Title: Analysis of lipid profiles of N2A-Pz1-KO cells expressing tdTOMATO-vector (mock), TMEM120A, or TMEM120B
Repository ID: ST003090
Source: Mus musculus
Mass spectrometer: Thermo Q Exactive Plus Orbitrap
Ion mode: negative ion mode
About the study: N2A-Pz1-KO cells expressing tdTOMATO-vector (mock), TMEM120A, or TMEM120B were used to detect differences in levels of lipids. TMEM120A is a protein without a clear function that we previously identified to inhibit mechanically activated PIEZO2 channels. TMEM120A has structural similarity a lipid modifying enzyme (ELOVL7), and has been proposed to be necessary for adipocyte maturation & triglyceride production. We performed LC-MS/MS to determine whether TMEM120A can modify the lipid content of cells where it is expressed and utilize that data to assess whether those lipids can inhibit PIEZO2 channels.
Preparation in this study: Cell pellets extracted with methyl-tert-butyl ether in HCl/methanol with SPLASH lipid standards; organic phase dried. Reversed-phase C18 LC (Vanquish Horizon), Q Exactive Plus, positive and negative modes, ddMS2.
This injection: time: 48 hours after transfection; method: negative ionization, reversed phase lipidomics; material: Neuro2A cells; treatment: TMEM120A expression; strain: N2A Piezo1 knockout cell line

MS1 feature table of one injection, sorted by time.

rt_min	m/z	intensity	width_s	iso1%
8.18	310.177	6.5e4	5	-
8.18	281.159	5.9e4	8	-
8.18	430.317	5.7e4	11	-
8.19	234.158	3.3e5	20	8
8.19	537.016	5.2e4	84	-
8.20	239.067	2.4e5	28	-
8.20	201.025	1.9e5	26	-
8.20	229.181	1.7e5	27	19
8.20	441.253	8.7e4	12	25
8.20	422.231	5.9e4	18	-
8.21	397.226	1.7e5	12	29
8.21	339.179	1.1e5	10	-
8.21	593.273	8.1e4	12	-
8.21	204.036	5.1e4	71	-
8.21	485.279	4.8e4	10	-
8.22	393.172	3.0e5	16	-
8.22	516.234	1.3e5	16	-
8.23	598.237	7.1e4	9	-
8.23	363.200	6.3e4	10	-
8.23	421.226	1.0e5	11	-
8.23	569.318	5.9e4	5	37
8.23	557.178	5.4e4	11	-
8.23	645.289	4.8e4	20	-
8.24	346.260	1.9e5	11	-
8.24	394.175	7.6e4	13	-
8.25	321.210	8.5e4	11	-
8.26	247.170	9.8e4	12	20
8.26	475.175	9.2e4	15	-
8.26	314.168	6.4e4	11	-
8.26	319.193	5.4e4	14	-
8.26	421.182	4.9e4	9	-
8.28	293.212	1.2e5	15	-
8.28	359.184	9.4e4	13	-
8.28	396.146	5.5e4	12	-
8.29	496.258	6.2e4	13	-
8.30	482.261	7.8e4	9	-
8.30	280.155	4.8e4	19	-
8.30	524.263	8.9e4	19	30
8.30	313.175	6.8e4	5	-
8.31	557.273	1.4e5	11	22
8.31	389.159	5.5e4	8	-
8.32	481.257	3.2e5	12	-
8.33	388.029	6.0e4	6	-
8.34	278.184	3.7e5	15	10
8.34	234.976	1.9e5	9	-
8.34	388.155	1.8e5	11	-
8.35	283.191	4.9e4	42	24
8.36	302.234	2.1e5	12	18
8.37	482.253	5.9e4	9	-
8.38	313.181	7.1e4	14	22
8.40	323.190	2.5e5	12	15
8.40	360.275	2.2e5	16	25
8.40	321.220	6.6e4	16	-
8.41	227.054	2.0e5	27	-
8.41	315.254	1.0e5	16	20
8.42	239.129	5.6e4	4	-
8.43	865.301	5.1e4	13	-
8.43	783.297	1.1e5	9	39
8.43	267.160	9.3e4	23	-
8.44	271.191	1.2e5	19	-
8.44	550.314	9.8e4	19	39
8.44	474.343	6.9e4	11	-
8.44	677.293	6.0e4	7	-
8.45	701.293	3.2e5	16	36
8.45	469.257	2.6e5	12	26
8.45	319.228	6.1e4	13	-
8.46	239.129	5.4e4	4	-
8.46	672.252	4.8e4	13	34
8.47	643.289	2.1e5	17	44
8.47	542.249	5.8e4	12	-
8.48	402.359	1.5e5	11	31
8.48	566.250	5.5e4	12	35
8.48	432.179	4.8e4	7	-
8.49	287.223	6.7e4	24	-
8.49	337.184	5.2e4	19	-
8.49	299.223	5.0e4	16	-
8.51	367.216	1.6e5	16	23
8.51	448.247	1.4e5	18	31
8.51	590.250	9.7e4	16	43
8.51	429.333	7.8e4	9	-
8.51	408.190	5.5e4	10	-
8.51	291.160	4.6e4	21	-
8.52	607.288	8.1e4	16	-
8.54	508.268	9.0e4	17	32
8.55	411.242	1.3e5	11	-
8.55	375.182	7.5e4	11	-
8.55	489.223	4.6e4	10	-
8.55	512.299	1.7e5	11	-
8.55	690.322	1.7e5	10	38
8.55	772.326	9.2e4	8	-
8.55	489.190	8.3e4	13	-
8.55	788.977	8.3e4	10	-
8.55	462.205	7.2e4	12	-
8.55	583.288	6.5e4	15	28
8.56	407.187	2.6e5	14	-
8.56	555.273	1.8e5	17	-
8.56	452.278	1.2e5	9	31
8.56	328.183	6.7e4	10	-
8.56	597.294	5.2e4	15	-
8.57	229.181	2.5e5	20	18
8.57	227.054	2.1e5	7	-
8.57	204.942	1.7e5	25	-
8.57	993.619	5.6e4	4	60
8.57	455.268	5.5e4	11	-
8.57	529.323	5.5e4	8	-
8.57	854.330	4.8e4	8	-
8.57	431.209	4.6e4	17	-
8.59	233.155	3.7e5	14	-
8.59	507.272	1.3e5	17	-
8.59	588.330	5.7e4	10	-
8.59	531.272	5.5e4	11	-
8.59	513.302	5.2e4	8	-
8.60	556.276	6.9e4	7	-
8.61	234.976	1.7e5	57	-
8.61	502.270	4.9e4	12	-
8.61	408.143	4.8e4	11	-
8.62	346.260	7.4e4	14	-
8.62	1019.634	7.0e4	8	-
8.62	267.196	6.2e4	17	-
8.64	201.025	1.6e5	9	-
8.64	646.307	1.1e5	14	-
8.64	327.191	7.9e4	6	-
8.64	343.170	5.2e4	11	-
8.65	395.220	8.9e4	15	-
8.66	548.263	1.1e5	31	-
8.66	500.359	8.1e4	10	30
8.67	645.304	2.9e5	15	-
8.67	241.181	1.7e5	25	-
8.67	592.265	8.4e4	7	-
8.68	352.116	6.2e4	10	-
8.68	339.234	5.4e4	11	-
8.69	628.347	1.5e5	21	-
8.70	227.054	2.4e5	9	-
8.70	600.330	2.2e5	10	-
8.70	253.217	4.8e4	21	-
8.71	232.975	1.1e5	33	-
8.71	412.174	4.9e4	12	-
8.72	917.566	5.2e4	4	-
8.73	576.330	1.7e5	16	24
8.73	396.179	6.2e4	6	-
8.73	629.350	5.4e4	13	-
8.74	433.236	3.1e5	16	-
8.74	527.282	1.9e5	25	-
8.74	293.212	1.7e5	21	-
8.74	241.144	1.2e5	10	-
8.74	518.250	8.1e4	15	-
8.74	497.167	6.0e4	7	-
8.74	601.333	7.1e4	12	-
8.74	470.254	5.8e4	4	-
8.74	554.273	4.8e4	10	-
8.75	497.271	1.7e5	11	-
8.75	285.243	7.1e4	17	-
8.75	253.217	5.7e4	7	-
8.75	471.251	5.0e4	11	-
8.75	520.385	5.0e4	5	-
8.75	403.195	4.6e4	12	-
8.76	555.339	1.1e5	21	-
8.76	434.239	9.0e4	11	-
8.77	458.239	1.4e5	11	-
8.77	528.285	1.3e5	13	-
8.77	338.209	1.1e5	8	-
8.77	798.342	1.1e5	19	-
8.78	538.314	3.2e5	21	-
8.78	620.318	6.6e4	10	-
8.78	362.237	5.4e4	7	-
8.78	735.305	4.6e4	9	-
8.79	285.207	2.7e5	13	-
8.79	580.265	2.2e5	12	35
8.79	481.236	1.5e5	13	33
8.79	270.215	1.2e5	47	-
8.79	614.346	1.1e5	15	-
8.79	608.281	7.7e4	12	-
8.79	880.346	5.5e4	9	-
8.80	384.143	3.1e5	18	17
8.80	716.337	2.3e5	20	-
8.80	312.085	4.9e4	16	-
8.81	609.304	1.5e5	9	35
8.81	556.265	8.6e4	20	-
8.81	1046.653	6.5e4	11	-
8.81	704.312	4.9e4	16	-
8.81	203.946	9.9e4	79	-
8.81	426.190	8.2e4	18	-
8.81	662.268	7.4e4	6	-
8.81	555.305	7.3e4	9	38
8.81	550.278	6.7e4	21	-
8.81	369.151	6.1e4	10	-
8.81	286.210	6.0e4	9	-
8.81	311.259	5.5e4	9	-
8.82	539.318	9.1e4	13	-
8.83	703.309	1.1e5	17	-
8.83	252.998	6.0e4	12	-
8.84	303.200	2.5e5	11	28
8.84	220.027	1.5e5	42	-
8.84	761.313	1.5e5	12	33
8.84	717.341	8.6e4	22	-
8.84	478.283	7.6e4	4	-
8.84	470.216	5.6e4	8	-
8.85	262.038	3.0e5	40	-
8.85	382.235	8.3e4	10	-
8.85	843.317	6.4e4	5	-
